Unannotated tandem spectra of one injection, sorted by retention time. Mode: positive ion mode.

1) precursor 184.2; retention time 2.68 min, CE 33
m=108.9 h=11
m=109.9 h=100
m=139.1 h=2
m=157.0 h=3
m=166.0 h=5
m=167.1 h=35

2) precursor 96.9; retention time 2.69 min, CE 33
m=68.9 h=1
m=96.9 h=100

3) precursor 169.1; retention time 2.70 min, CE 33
m=123.1 h=1
m=137.0 h=2
m=141.2 h=4
m=150.3 h=52
m=151.1 h=100
m=152.2 h=3

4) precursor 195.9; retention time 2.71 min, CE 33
m=163.3 h=20
m=164.0 h=100
m=177.1 h=6
m=178.0 h=5
m=179.1 h=4
m=181.1 h=2
m=181.8 h=5

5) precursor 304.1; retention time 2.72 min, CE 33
m=111.1 h=2
m=143.1 h=2
m=144.0 h=2
m=171.1 h=8
m=172.0 h=9
m=199.2 h=20
m=271.0 h=2
m=285.3 h=4
m=286.8 h=100
m=288.2 h=4

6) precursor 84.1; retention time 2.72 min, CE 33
m=54.9 h=1
m=83.9 h=100

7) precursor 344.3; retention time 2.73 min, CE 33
m=327.2 h=100

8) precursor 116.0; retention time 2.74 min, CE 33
m=68.9 h=2
m=69.9 h=6
m=73.0 h=1
m=83.9 h=100
m=87.0 h=3
m=88.0 h=3
m=96.8 h=20
m=97.8 h=4
m=98.9 h=2
m=116.0 h=86

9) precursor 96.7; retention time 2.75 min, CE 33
m=95.9 h=75
m=96.9 h=100

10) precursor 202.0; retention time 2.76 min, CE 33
m=154.1 h=5
m=155.1 h=29
m=156.0 h=100
m=184.0 h=4
m=185.0 h=12

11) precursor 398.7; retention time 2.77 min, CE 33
m=154.0 h=16
m=200.0 h=100

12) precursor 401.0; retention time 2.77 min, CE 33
m=154.0 h=15
m=155.0 h=6
m=156.0 h=7
m=182.9 h=2
m=200.1 h=100
m=201.1 h=63
m=202.1 h=41
m=288.3 h=2
m=302.3 h=2

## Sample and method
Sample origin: Nicotiana tabacum
Run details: material: leaf; strain: White Burley; method: LC-MS positive ion mode, Thermo LTQ
Project: M-CMV infected Nicotiana tabacum
Repository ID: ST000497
